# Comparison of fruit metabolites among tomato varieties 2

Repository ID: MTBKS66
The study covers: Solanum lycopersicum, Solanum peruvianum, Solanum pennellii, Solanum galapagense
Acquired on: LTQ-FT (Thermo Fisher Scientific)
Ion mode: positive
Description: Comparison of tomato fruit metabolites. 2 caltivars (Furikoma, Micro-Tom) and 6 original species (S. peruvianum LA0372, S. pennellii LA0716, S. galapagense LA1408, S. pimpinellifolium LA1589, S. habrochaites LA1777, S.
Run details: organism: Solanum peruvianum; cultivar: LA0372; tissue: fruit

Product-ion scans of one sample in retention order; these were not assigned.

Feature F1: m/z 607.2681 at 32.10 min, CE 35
(363.286 9)
(395.222 100)
(396.228 11)
(575.287 3)

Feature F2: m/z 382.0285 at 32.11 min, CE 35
(313.935 100)

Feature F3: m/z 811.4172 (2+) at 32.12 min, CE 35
(666.272 15)
(666.927 6)
(671.605 2)
(680.228 56)
(680.980 20)
(723.004 20)
(728.085 6)
(736.791 100)
(737.445 34)
(788.553 17)
(793.372 5)
(794.073 9)
(802.180 3)
(994.517 3)
(995.552 3)
(1065.495 5)
(1066.447 8)
(1067.412 3)
(1164.660 8)
(1165.557 21)
(1166.503 7)
(1221.705 2)
(1222.551 8)
(1223.722 2)

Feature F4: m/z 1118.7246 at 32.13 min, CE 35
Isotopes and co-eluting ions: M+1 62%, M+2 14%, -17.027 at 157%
(361.998 14)
(373.303 74)
(502.511 41)
(575.006 25)
(608.135 72)
(664.017 79)
(794.487 28)
(907.718 37)
(920.179 34)
(956.733 75)
(963.630 56)
(1002.867 100)
(1007.309 13)
(1060.825 32)
(1100.613 60)

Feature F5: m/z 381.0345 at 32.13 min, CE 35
(311.946 31)
(312.951 100)

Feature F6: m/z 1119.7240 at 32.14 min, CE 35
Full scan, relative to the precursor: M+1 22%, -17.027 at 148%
(472.483 3)
(683.415 10)
(739.525 9)
(744.432 29)
(781.518 20)
(795.163 19)
(935.322 6)
(957.023 100)
(963.099 20)
(1013.527 12)
(1059.539 22)
(1083.140 19)
(1095.697 9)
(1101.930 21)

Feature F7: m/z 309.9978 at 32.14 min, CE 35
(174.944 2)
(176.921 4)
(180.110 2)
(201.928 9)
(204.010 20)
(208.140 5)
(209.045 8)
(210.106 3)
(211.079 4)
(240.008 3)
(244.093 27)
(246.044 59)
(247.057 8)
(267.965 44)
(281.971 100)

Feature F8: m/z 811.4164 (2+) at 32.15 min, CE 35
(308.210 2)
(538.278 2)
(666.230 11)
(666.968 4)
(671.664 3)
(680.219 54)
(680.935 15)
(722.821 15)
(723.525 4)
(728.028 7)
(729.006 2)
(736.769 100)
(737.473 31)
(788.561 25)
(793.620 7)
(794.488 4)
(802.117 4)
(994.497 3)
(995.459 4)
(1065.432 5)
(1066.486 7)
(1067.513 2)
(1164.477 9)
(1165.529 19)
(1166.663 5)
(1221.624 3)
(1222.554 7)

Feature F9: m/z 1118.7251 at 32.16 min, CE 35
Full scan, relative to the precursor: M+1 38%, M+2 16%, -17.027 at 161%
(438.463 20)
(661.777 51)
(682.393 20)
(739.362 36)
(776.666 23)
(794.256 100)
(795.491 35)
(820.290 12)
(904.645 10)
(920.292 24)
(938.200 11)
(956.525 65)
(998.009 62)
(1016.992 17)
(1060.211 41)
(1100.459 42)

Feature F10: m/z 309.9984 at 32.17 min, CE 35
(175.010 4)
(176.983 6)
(180.092 3)
(202.062 9)
(203.966 17)
(208.041 5)
(209.074 5)
(210.134 3)
(211.160 4)
(225.095 2)
(239.993 3)
(244.027 28)
(245.113 5)
(246.078 56)
(247.107 7)
(267.866 41)
(281.982 100)

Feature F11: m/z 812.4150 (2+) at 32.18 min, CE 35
(308.238 3)
(666.530 8)
(667.266 8)
(680.355 27)
(681.199 41)
(681.860 8)
(682.519 2)
(722.747 4)
(723.381 5)
(724.108 12)
(728.947 8)
(736.741 26)
(737.690 100)
(738.465 21)
(789.438 27)
(794.637 15)
(795.404 4)
(996.448 3)
(1066.628 6)
(1067.552 5)
(1068.494 3)
(1164.798 3)
(1165.587 9)
(1166.593 13)
(1167.566 10)
(1222.581 3)
(1223.497 5)
(1224.486 6)

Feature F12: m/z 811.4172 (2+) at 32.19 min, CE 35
(421.248 2)
(456.292 2)
(657.741 2)
(666.217 14)
(666.923 4)
(679.926 11)
(680.530 43)
(681.443 6)
(722.745 10)
(723.524 5)
(727.971 5)
(736.787 100)
(737.611 32)
(780.062 3)
(788.473 19)
(789.455 4)
(793.558 10)
(794.260 4)
(802.177 2)
(994.622 3)
(1065.403 2)
(1066.413 8)
(1164.502 8)
(1165.521 20)
(1166.567 6)
(1221.517 5)
(1222.542 8)
